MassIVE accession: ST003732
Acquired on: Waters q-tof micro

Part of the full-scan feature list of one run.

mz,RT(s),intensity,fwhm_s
239.107,32,3.6e3,2
132.077,33,9.6e3,1
118.087,33,6.1e3,3
258.110,33,4.3e3,3
162.113,33,4.0e3,5
280.093,33,1.9e3,2
173.081,33,1.7e3,4
232.155,34,9.8e3,3
674.267,34,2.3e3,2
144.048,34,2.8e3,1
715.268,34,2.2e3,2
85.029,34,2.0e3,3
131.118,34,1.8e3,2
723.758,34,1.6e3,2
155.070,34,1.5e3,4
122.072,34,5.0e3,2
681.276,34,3.8e3,2
187.097,34,3.2e3,3
146.118,34,2.5e3,2
247.172,34,2.4e3,3
688.284,34,2.3e3,2
689.281,34,1.7e3,1
722.272,34,1.6e3,2
156.043,34,1.4e3,1
116.071,34,5.9e3,4
730.269,34,2.8e3,2
277.106,34,2.4e3,2
239.149,34,2.4e3,3
160.035,34,1.9e3,2
298.098,34,1.8e3,2
723.245,34,1.7e3,2
283.173,34,1.6e3,3
217.105,34,1.4e3,3
260.186,34,7.3e3,3
202.180,34,3.0e3,2
176.066,34,1.9e3,2
136.062,35,2.2e3,2
133.086,35,2.0e3,4
261.129,35,1.5e3,3
170.082,35,1.9e3,2
132.102,35,1.9e3,3
152.071,35,2.7e3,3
288.218,36,3.2e3,3
585.376,36,2.1e3,2
362.758,37,2.0e3,2
120.081,37,3.4e3,5
485.359,37,8.5e3,3
243.184,37,3.5e3,4
302.197,37,3.0e3,4
193.139,37,2.6e3,3
372.246,37,2.0e3,2
372.240,38,1.5e3,3
186.222,38,4.0e3,3
228.197,39,1.5e3,3
175.149,39,1.4e3,2
250.178,39,2.4e3,3
471.309,41,2.2e3,3
599.390,41,1.5e3,3
415.212,41,4.5e3,3
471.304,41,1.9e3,2
460.269,41,2.5e3,2
119.086,42,1.8e3,3
768.536,42,1.8e3,3
120.084,43,3.7e3,2
344.279,44,2.0e3,2
343.296,45,1.7e3,3
365.278,45,1.5e3,3
381.251,45,1.8e3,3
240.234,45,4.1e3,5
280.138,46,2.8e3,2
478.322,46,2.0e3,3
200.239,47,1.7e3,3
505.223,47,2.7e3,3
457.275,47,1.6e3,2
304.301,48,1.2e4,3
452.323,48,1.1e4,3
317.197,48,8.2e3,3
435.297,48,7.1e3,3
480.356,48,3.0e3,2
526.362,50,5.2e3,5
214.254,51,5.6e3,3
274.273,51,2.1e3,3
691.259,51,5.4e3,3
670.329,51,5.4e3,4
556.443,51,1.9e3,3
512.417,51,2.7e3,4
698.361,51,2.5e3,3
653.302,51,2.1e3,4
468.390,51,3.3e3,3
711.355,51,1.8e3,2
424.366,52,1.8e3,2
372.312,52,6.8e3,3
301.142,54,4.8e3,3
489.228,56,5.2e3,3
544.344,56,1.6e3,4
448.343,56,4.5e3,4
494.325,57,1.6e3,5
228.269,57,4.8e3,3
474.358,57,1.6e3,2
424.343,59,4.4e3,5
332.331,59,3.4e3,3
425.214,59,2.9e3,3
441.189,59,3.5e3,2
338.340,62,1.4e3,5
287.223,62,1.9e3,2
245.175,62,1.9e3,3
309.204,62,2.9e3,3
185.118,62,8.9e3,3
450.356,62,2.2e3,3
139.112,62,1.6e3,3
496.419,65,2.3e3,3
776.570,65,1.6e3,2
732.548,66,2.7e3,3
446.419,67,2.7e3,3
476.373,67,2.2e3,3
504.463,67,2.2e3,3
284.332,68,5.0e3,3
688.521,68,3.7e3,3
298.347,68,5.0e3,3
644.494,68,4.6e3,3
228.232,69,3.7e3,3
280.097,69,4.6e3,3
430.177,69,2.4e3,3
600.467,70,5.3e3,3
645.496,70,1.4e3,3
556.443,71,6.0e3,3
557.440,71,1.6e3,4
104.108,71,1.4e3,5
250.087,71,1.5e3,2
402.358,72,7.4e3,3
495.388,72,1.8e3,2
512.416,72,6.5e3,3
352.320,72,1.4e3,2
434.340,73,2.8e3,5
522.357,73,1.1e4,3
681.343,73,5.2e3,4
451.363,73,3.6e3,2
468.389,74,5.7e3,3
710.396,74,3.4e3,3
256.301,74,4.4e3,3
452.371,74,2.2e3,4
407.338,75,6.9e3,3
424.363,76,3.0e3,3
408.342,76,2.3e3,2
360.363,76,1.7e3,3
408.337,76,1.7e3,1
363.311,77,7.8e3,3
702.534,77,1.6e3,1
702.539,77,1.6e3,2
480.345,77,7.8e3,3
481.345,78,1.8e3,3
319.285,78,4.2e3,2
654.324,79,2.1e3,2
658.512,79,2.0e3,3
614.480,79,2.2e3,3
418.389,80,1.5e3,4
374.362,81,1.1e4,2
570.458,81,2.4e3,3
482.361,81,5.7e3,4
375.362,82,1.6e3,2
526.433,83,2.8e3,2
621.310,83,1.9e3,3
508.376,83,2.0e3,3
506.360,83,1.9e3,6
654.391,83,2.3e3,5
669.356,83,1.6e3,2
563.663,85,7.8e3,2
582.392,85,4.0e3,3
563.802,85,3.7e3,2
647.366,85,1.6e3,2
1148.310,85,4.3e3,1
1163.787,85,4.2e3,3
545.408,85,3.4e3,2
104.107,85,3.1e3,5
863.597,85,2.8e3,2
563.634,85,2.6e3,2
866.606,85,3.2e3,4
900.599,85,1.7e3,1
301.186,85,2.2e3,4
653.388,86,5.7e3,6
545.404,86,1.5e3,3
421.350,87,2.0e3,3
416.408,87,2.4e3,3
1149.808,87,1.8e3,1
474.451,88,9.3e3,3
532.494,88,6.9e3,3
377.326,88,2.8e3,3
428.373,88,7.8e3,3
716.550,88,1.5e3,3
454.386,89,1.5e3,1
672.526,90,1.8e3,3
251.238,92,2.4e3,4
628.499,92,1.8e3,3
326.307,92,3.1e3,3
584.473,93,2.7e3,3
436.356,93,4.4e3,3
256.265,95,2.1e3,3
430.389,95,6.4e3,3
540.447,95,2.7e3,3
363.180,95,2.7e3,3
